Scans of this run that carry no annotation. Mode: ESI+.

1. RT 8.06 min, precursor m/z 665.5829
271.2288,0.011;
288.2405,0.017;
289.2425,0.015;
301.1427,0.032;
313.2741,0.012;
337.2718,0.048;
339.2906,0.048;
341.3065,0.075;
342.3054,0.055;
343.3112,0.064;
344.3144,0.033;
362.2777,0.010;
363.2820,0.011;
364.2799,0.011;
365.3110,0.016;
540.5354,0.083;
579.5339,0.016;
603.5319,0.340;
621.5445,0.017;
630.5429,0.053;
638.5744,0.120;
643.5391,1.000;
648.5560,0.076;
665.5732,0.239

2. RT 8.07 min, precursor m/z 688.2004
167.0566,0.015;
225.0407,0.028;
239.0960,0.053;
269.2329,0.014;
285.0081,0.022;
287.2357,0.016;
299.0643,0.038;
313.2622,0.020;
341.3057,0.103;
343.3139,0.021;
344.3153,0.015;
355.0728,0.136;
359.0271,0.227;
367.3203,0.051;
387.2879,0.055;
418.9991,0.030;
429.0883,0.297;
540.5381,0.023;
603.5400,0.095;
630.5460,0.017;
638.5616,0.022;
643.5316,0.170;
643.5779,0.111;
648.5560,0.042;
653.5519,0.052;
665.4793,0.013;
665.5808,0.073;
671.5506,0.085;
671.5840,0.038;
683.4986,0.796;
683.6292,0.013;
684.2024,1.000;
684.4971,0.419;
684.5684,0.024;
684.6213,0.020;
688.1986,0.085

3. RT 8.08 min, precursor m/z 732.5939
88.1135,0.036;
184.0735,0.070;
313.2711,0.117;
341.3058,0.132;
355.0714,0.044;
357.0654,0.018;
359.0297,0.057;
367.3240,0.056;
369.3441,0.022;
387.2883,0.045;
392.2891,0.060;
420.3258,0.072;
429.0869,0.067;
591.5631,0.023;
603.5426,0.027;
630.5711,0.023;
638.5845,0.034;
643.5223,0.083;
643.5571,0.034;
643.5847,0.030;
648.5322,0.018;
653.5621,0.025;
665.5933,0.048;
671.5521,0.108;
683.4997,0.369;
683.6168,0.029;
684.2014,0.495;
684.3956,0.019;
684.5071,0.224;
684.5562,0.030;
688.1833,0.065;
688.2134,0.046;
688.5066,0.024;
688.5934,0.227;
701.3739,0.027;
703.5949,1.000

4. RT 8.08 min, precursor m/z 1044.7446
184.0731,0.084;
313.2748,0.019;
341.3081,0.017;
392.2931,0.007;
420.3234,0.011;
429.0876,0.008;
591.5805,0.009;
643.5176,0.007;
643.5795,0.008;
653.5618,0.005;
671.5532,0.005;
683.4993,0.035;
684.1960,0.060;
684.5000,0.025;
688.1919,0.008;
688.5859,0.023;
703.5983,0.103;
732.5835,0.103;
1041.4043,0.008;
1044.7412,1.000

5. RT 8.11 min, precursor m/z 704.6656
59.0627,0.050;
580.5378,0.017;
628.6122,0.014;
642.5815,0.010;
646.6072,0.012;
668.5275,1.000;
678.4719,0.041;
678.5063,0.016;
678.5686,0.028;
678.6494,0.149;
704.6618,0.185

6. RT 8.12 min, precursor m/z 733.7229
88.1128,0.013;
184.0723,0.031;
313.2749,0.035;
314.2797,0.015;
341.3083,0.016;
580.5416,0.017;
628.5947,0.021;
628.6191,0.017;
642.5977,0.012;
668.5279,1.000;
678.4587,0.021;
678.4845,0.023;
678.5177,0.020;
678.5604,0.021;
678.6484,0.193;
704.5749,0.129;
704.6660,0.405;
733.7141,0.046

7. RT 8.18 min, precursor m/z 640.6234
59.0616,0.011;
60.0488,0.025;
60.0673,0.014;
68.9905,0.008;
71.0955,0.016;
88.1155,0.017;
132.1394,0.094;
264.2610,0.023;
264.2707,0.023;
279.0892,0.111;
279.1119,0.031;
281.2554,0.016;
282.2769,0.133;
300.2818,0.008;
318.3020,0.066;
320.2906,0.008;
340.3482,0.026;
366.1909,0.036;
366.2119,0.027;
366.2668,0.745;
591.5870,0.011;
604.5999,0.034;
605.6015,0.103;
622.5972,0.070;
622.6193,0.258;
622.6560,0.012;
623.5844,0.070;
640.6176,1.000

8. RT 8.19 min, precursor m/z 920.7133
184.0730,0.074;
640.6312,0.019;
652.5380,0.144;
654.6187,0.128;
666.6379,0.024;
778.6018,0.290;
797.6914,0.012;
815.7026,1.000;
837.5443,0.114;
837.6137,0.021;
837.6841,0.991;
920.7083,0.302

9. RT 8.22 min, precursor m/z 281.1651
121.0297,0.076;
122.0317,0.040;
123.0357,0.049;
149.0234,0.976;
150.0261,0.805;
151.0283,1.000;
158.9657,0.011;
181.9776,0.013;
205.0876,0.032;
205.1436,0.015;
206.0857,0.038;
207.0924,0.137;
281.1650,0.091

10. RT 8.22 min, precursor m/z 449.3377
59.0634,1.000;
121.0293,0.021;
122.0345,0.016;
123.0380,0.023;
149.0234,0.590;
149.0442,0.016;
150.0271,0.688;
151.0282,0.790;
151.0490,0.015;
181.9799,0.012;
205.0871,0.033;
205.9926,0.018;
206.0891,0.030;
207.0932,0.077;
264.1515,0.017;
280.0243,0.012;
281.1633,0.124;
281.2183,0.012;
449.3395,0.265

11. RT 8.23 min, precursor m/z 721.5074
59.0623,0.279;
149.0222,0.497;
150.0278,0.522;
151.0268,0.724;
151.8146,0.011;
164.0439,0.011;
170.1198,0.023;
171.1772,0.011;
184.0735,0.213;
206.0939,0.125;
207.0925,0.236;
281.1589,0.155;
281.1751,0.161;
449.3343,0.767;
579.5382,1.000;
579.5916,0.042;
580.5151,0.094;
580.5412,0.241;
605.5396,0.236;
605.5682,0.021;
606.5289,0.021;
606.5696,0.129;
685.6777,0.068;
721.5102,0.914

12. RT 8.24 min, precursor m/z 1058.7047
184.0730,0.076;
1046.7598,1.000;
1047.7629,0.102;
1048.7625,0.062;
1058.7035,0.019

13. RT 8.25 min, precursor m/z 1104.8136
184.0731,0.050;
885.6779,0.040;
1009.6738,0.048;
1043.4180,0.014;
1046.7576,1.000;
1068.7455,0.109;
1104.8125,0.398

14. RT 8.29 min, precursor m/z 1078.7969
184.0731,0.077;
968.7115,0.013;
972.7374,0.181;
994.7282,0.130;
1018.7275,1.000;
1020.7435,0.295;
1078.7971,0.107

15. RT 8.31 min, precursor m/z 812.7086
184.0737,0.023;
252.2685,0.016;
264.2698,0.228;
282.2807,0.022;
341.3050,0.015;
602.6212,0.013;
614.6253,0.115;
616.6402,0.025;
627.5361,0.176;
632.6351,0.467;
650.6462,0.061;
671.6341,0.012;
794.6890,1.000;
812.6993,0.561

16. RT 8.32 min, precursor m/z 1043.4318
264.2694,0.129;
614.6260,0.115;
616.6395,0.023;
627.5361,0.159;
632.6368,0.391;
650.6486,0.054;
794.6900,1.000;
812.5458,0.132;
812.6137,0.229;
812.6989,0.506;
860.6636,0.177;
983.6639,0.020;
984.6589,0.298;
1018.7340,0.044;
1022.7599,0.028;
1040.4269,0.021;
1040.7170,0.025

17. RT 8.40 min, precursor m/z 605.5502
215.1433,0.039;
223.0490,0.065;
252.2690,0.083;
253.2716,0.063;
264.2681,1.000;
265.2715,0.797;
271.2049,0.080;
279.1148,0.202;
282.2794,0.134;
283.2846,0.104;
292.3014,0.101;
293.3029,0.096;
335.1789,0.157;
575.5984,0.099;
587.5941,0.414

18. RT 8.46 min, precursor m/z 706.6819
59.0626,0.075;
264.2689,0.032;
495.2693,0.046;
551.3282,0.053;
604.6017,0.022;
605.5466,0.016;
607.3967,0.069;
612.6205,0.024;
630.6202,0.179;
644.6006,0.083;
645.5425,0.093;
645.5877,0.066;
648.5519,0.012;
648.6338,0.024;
663.4556,0.201;
670.5297,0.015;
670.6111,1.000;
680.4230,0.013;
680.4898,0.039;
680.5846,0.014;
680.6129,0.014;
680.6649,0.165;
706.6821,0.271

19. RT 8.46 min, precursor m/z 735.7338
88.1132,0.041;
184.0733,0.232;
185.0757,0.028;
264.2697,0.030;
439.1927,0.012;
495.2517,0.011;
495.2720,0.031;
551.3329,0.043;
604.6004,0.018;
605.5486,0.015;
607.3909,0.083;
612.6055,0.010;
612.6172,0.015;
630.6214,0.203;
640.6010,0.014;
644.5936,0.074;
645.5461,0.178;
648.6279,0.042;
648.6586,0.015;
663.4568,0.219;
670.6120,1.000;
680.4863,0.039;
680.5737,0.012;
680.6050,0.012;
680.6683,0.189;
706.5207,0.016;
706.5491,0.016;
706.6849,0.443;
735.7349,0.152

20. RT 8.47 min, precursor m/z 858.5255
184.0739,0.179;
185.0771,0.022;
207.9982,0.031;
495.2637,0.021;
551.3337,0.029;
607.3933,0.028;
630.6217,0.116;
644.5990,0.043;
645.5530,0.073;
645.6046,0.022;
648.6386,0.034;
651.5302,0.014;
663.4562,0.112;
670.6115,0.538;
673.4972,0.013;
673.5266,0.042;
680.5024,0.016;
680.5583,0.011;
680.6671,0.116;
706.5519,0.017;
706.6838,0.263;
735.5016,0.018;
735.5699,1.000;
735.7335,0.166;
735.7847,0.013;
771.4987,0.015;
798.5895,0.013;
799.5235,0.011;
855.7941,0.012;
858.5277,0.558

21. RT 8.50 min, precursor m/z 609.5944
59.0631,0.034;
251.0382,0.024;
251.0519,0.018;
277.2112,0.017;
307.1118,0.015;
309.2492,0.011;
355.0820,0.012;
363.1748,0.053;
366.2636,0.134;
419.2251,0.015;
419.2465,0.022;
434.2452,0.016;
436.2225,0.014;
475.1974,0.011;
475.2793,0.018;
475.2999,0.058;
478.2345,0.016;
478.3011,0.017;
478.3353,0.017;
478.3891,1.000;
478.5043,0.013;
492.2423,0.028;
492.2940,0.017;
492.3247,0.053;
492.4013,0.442;
492.4684,0.012;
492.5027,0.108;
573.5122,0.013;
592.5883,0.018;
592.6209,0.017;
609.5889,0.080

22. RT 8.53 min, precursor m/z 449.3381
59.0628,0.467;
301.1421,0.052;
380.2814,0.016;
413.2672,1.000;
449.3393,0.229

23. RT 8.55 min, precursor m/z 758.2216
149.0447,0.009;
167.0544,0.008;
221.0842,0.009;
225.0422,0.013;
239.0943,0.030;
281.0515,0.024;
285.0120,0.005;
295.1042,0.007;
299.0623,0.143;
301.1396,0.058;
341.0197,0.010;
344.9766,0.009;
355.0690,0.052;
359.0291,0.058;
413.2667,0.203;
415.0357,0.053;
429.0890,0.080;
449.3408,0.012;
503.1086,0.121;
631.5671,0.011;
666.6281,0.011;
691.4228,0.060;
691.5458,0.018;
691.6263,0.013;
691.6645,0.005;
741.2021,0.006;
755.8098,0.005;
758.2238,1.000

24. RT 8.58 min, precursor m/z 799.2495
59.0635,0.012;
301.1407,1.000;
383.3330,0.053;
391.2843,0.016;
392.2830,0.012;
473.2751,0.010;
579.2925,0.109;
579.5357,0.156;
579.5837,0.011;
799.2559,0.026

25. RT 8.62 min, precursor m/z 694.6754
59.0632,0.014;
121.0278,0.015;
149.0233,1.000;
167.0342,0.078;
279.1606,0.063;
391.2832,0.248;
579.5346,0.313;
694.6734,0.019

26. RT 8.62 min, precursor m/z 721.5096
59.0631,0.040;
149.0222,0.373;
167.0327,0.042;
253.2524,0.021;
279.1624,0.051;
391.2849,0.226;
407.2461,0.013;
407.2642,0.024;
577.6865,0.013;
577.7125,0.015;
579.5316,1.000;
580.5325,0.034;
580.5522,0.015;
659.6633,0.032;
677.5109,0.010;
694.4474,0.033;
694.5439,0.130;
694.6716,0.078;
694.7040,0.027;
721.5030,0.263

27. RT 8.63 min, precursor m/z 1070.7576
184.0733,0.027;
865.7084,0.008;
887.6891,0.112;
974.7626,0.308;
1011.6830,0.198;
1067.3373,0.021;
1070.7557,1.000

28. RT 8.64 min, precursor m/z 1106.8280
184.0733,0.036;
887.6927,0.137;
1011.6852,0.179;
1048.7742,1.000;
1070.7589,0.638;
1071.7679,0.016;
1106.8281,0.470

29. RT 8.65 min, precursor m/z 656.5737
155.1414,0.007;
183.1756,0.029;
297.0100,0.009;
327.0565,0.016;
383.3174,0.172;
397.3364,0.008;
411.3493,0.191;
439.3770,0.708;
467.4098,0.128;
495.4433,0.163;
523.4821,0.011;
591.3766,0.021;
607.5656,0.007;
609.3928,0.017;
621.4205,0.010;
639.4543,0.015;
656.5773,1.000

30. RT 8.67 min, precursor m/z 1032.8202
184.0736,0.097;
974.7617,0.609;
1000.7793,1.000;
1032.8127,0.220

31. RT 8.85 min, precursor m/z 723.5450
59.0644,0.061;
264.2715,0.130;
265.2739,0.160;
266.2748,0.055;
301.1436,0.960;
352.3727,0.052;
478.3899,0.197;
579.2927,0.222;
579.3182,0.052;
579.5377,0.432;
601.5170,0.358;
607.5668,0.247;
616.6332,0.113;
617.6166,0.061;
625.4379,0.061;
625.5116,0.038;
625.5693,0.054;
632.6417,0.039;
634.6446,0.643;
635.6166,0.045;
650.6208,0.063;
652.5629,0.159;
652.5919,0.380;
652.6373,0.194;
652.6741,0.104;
663.4600,0.063;
665.6381,0.040;
666.4577,0.087;
683.5104,0.100;
683.6310,0.621;
683.6808,0.136;
697.2950,0.065;
699.4971,1.000;
699.5715,0.156;
699.6483,0.503;
706.4966,0.135

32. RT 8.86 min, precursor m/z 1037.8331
264.2618,0.057;
265.2742,0.054;
301.1416,0.676;
341.2358,0.111;
413.2682,0.426;
478.3990,0.110;
579.2963,0.217;
579.5300,0.370;
601.5119,0.277;
607.5618,0.165;
607.5908,0.096;
634.6401,0.476;
634.6719,0.110;
635.6616,0.054;
647.5669,0.289;
652.5552,0.074;
652.5917,0.388;
652.6389,0.340;
663.4623,0.086;
663.5158,0.072;
683.5847,0.126;
683.6246,0.154;
683.6630,0.239;
683.6992,0.059;
699.5040,1.000;
699.5930,0.138;
699.6469,0.391;
706.5027,0.245;
723.4336,0.084;
723.5211,0.825;
723.6395,0.109;
723.6888,0.162;
723.7458,0.080;
950.7634,0.050;
950.7958,0.066;
1037.8214,0.412

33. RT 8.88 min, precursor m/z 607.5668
121.0293,0.015;
149.0234,1.000;
167.0334,0.079;
279.1600,0.075;
391.2850,0.253;
607.5667,0.345

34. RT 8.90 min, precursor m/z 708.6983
59.0627,0.040;
264.2714,0.030;
607.5653,0.042;
614.6205,0.023;
632.6340,0.202;
650.4674,0.051;
650.6431,0.064;
672.4291,0.010;
672.5040,0.026;
672.6282,1.000;
708.7001,0.194

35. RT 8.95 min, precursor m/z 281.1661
57.0735,0.014;
58.0754,0.015;
121.0286,0.034;
122.0320,0.037;
123.0358,0.044;
130.1589,0.309;
149.0228,0.648;
150.0261,0.844;
151.0278,1.000;
179.0055,0.019;
196.1498,0.011;
205.0872,0.030;
206.0864,0.045;
207.0927,0.129;
281.1667,0.095

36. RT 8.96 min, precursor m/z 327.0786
53.0450,0.014;
89.1206,0.014;
98.9800,0.068;
121.0343,0.024;
130.1584,0.028;
144.9902,0.018;
149.0232,1.000;
150.0268,0.663;
151.0285,0.840;
153.0644,0.024;
153.0775,0.018;
165.0459,0.025;
174.9957,0.097;
194.1269,0.034;
198.0342,0.014;
205.0877,0.190;
205.1086,0.021;
206.0901,0.135;
207.0919,0.151;
226.9895,0.055;
233.0505,0.022;
251.0000,0.046;
254.9994,0.031;
267.1608,0.016;
281.0600,0.025;
281.0975,0.037;
281.1662,0.235;
281.2004,0.012;
281.2115,0.025;
281.2257,0.025;
310.2416,0.052;
313.1504,0.085;
313.1652,0.132;
313.2705,0.043;
313.3380,0.017;
327.0811,0.208

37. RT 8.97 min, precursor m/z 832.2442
149.0454,0.005;
184.0730,0.039;
221.0836,0.011;
225.0437,0.008;
239.0942,0.033;
281.0508,0.013;
285.0087,0.008;
295.1020,0.008;
299.0614,0.065;
347.1794,0.006;
355.0701,0.217;
359.0288,0.021;
373.0817,0.010;
415.0378,0.024;
429.0885,0.036;
441.2896,0.017;
489.0598,0.006;
503.1076,0.035;
577.1243,0.017;
591.3926,0.011;
647.4587,0.380;
760.5859,0.210;
815.2067,0.007;
829.5929,0.008;
832.2405,1.000

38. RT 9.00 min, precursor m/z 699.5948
105.0029,0.010;
301.1447,0.068;
317.1092,0.021;
317.1788,0.017;
357.2744,0.016;
413.2653,1.000;
429.3053,0.040;
575.5920,0.014;
579.5363,0.039;
593.5738,0.017;
593.6028,0.014;
601.5193,0.045;
610.3245,0.011;
610.4599,0.010;
610.4926,0.010;
610.5360,0.014;
610.5733,0.020;
610.6073,0.027;
699.5975,0.504

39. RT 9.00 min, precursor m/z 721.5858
59.0611,0.052;
301.1385,0.037;
317.1170,0.013;
357.2749,0.017;
397.2779,0.045;
413.2653,1.000;
429.3046,0.069;
451.2161,0.011;
579.5294,0.082;
580.5421,0.043;
593.6163,0.022;
601.5147,0.122;
606.5560,0.011;
610.3568,0.011;
610.5707,0.013;
610.5928,0.020;
610.6209,0.018;
681.5789,0.027;
699.4949,0.340;
699.5880,0.906;
699.7003,0.015

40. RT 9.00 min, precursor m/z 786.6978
88.1130,0.060;
184.0715,0.092;
301.1420,0.046;
347.2986,0.023;
357.2803,0.035;
375.3027,0.021;
397.2763,0.105;
413.2647,1.000;
429.3057,0.060;
451.2141,0.044;
579.5427,0.103;
580.5367,0.085;
580.5681,0.029;
593.6033,0.054;
601.5132,0.117;
601.5405,0.034;
606.5436,0.015;
606.5766,0.019;
610.5335,0.030;
610.5849,0.023;
610.6296,0.030;
645.4940,0.015;
697.3773,0.016;
699.4197,0.022;
699.4531,0.015;
699.4917,0.372;
699.5447,0.059;
699.5964,0.926;
699.6895,0.028;
721.3922,0.026;
721.4941,0.711;
721.5692,0.804;
721.6392,0.037;
721.6696,0.044;
721.7084,0.028;
786.7036,0.423

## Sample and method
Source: Mus musculus
This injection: material: retinal tissue; genotype: wild type; time: 1 year old
Project: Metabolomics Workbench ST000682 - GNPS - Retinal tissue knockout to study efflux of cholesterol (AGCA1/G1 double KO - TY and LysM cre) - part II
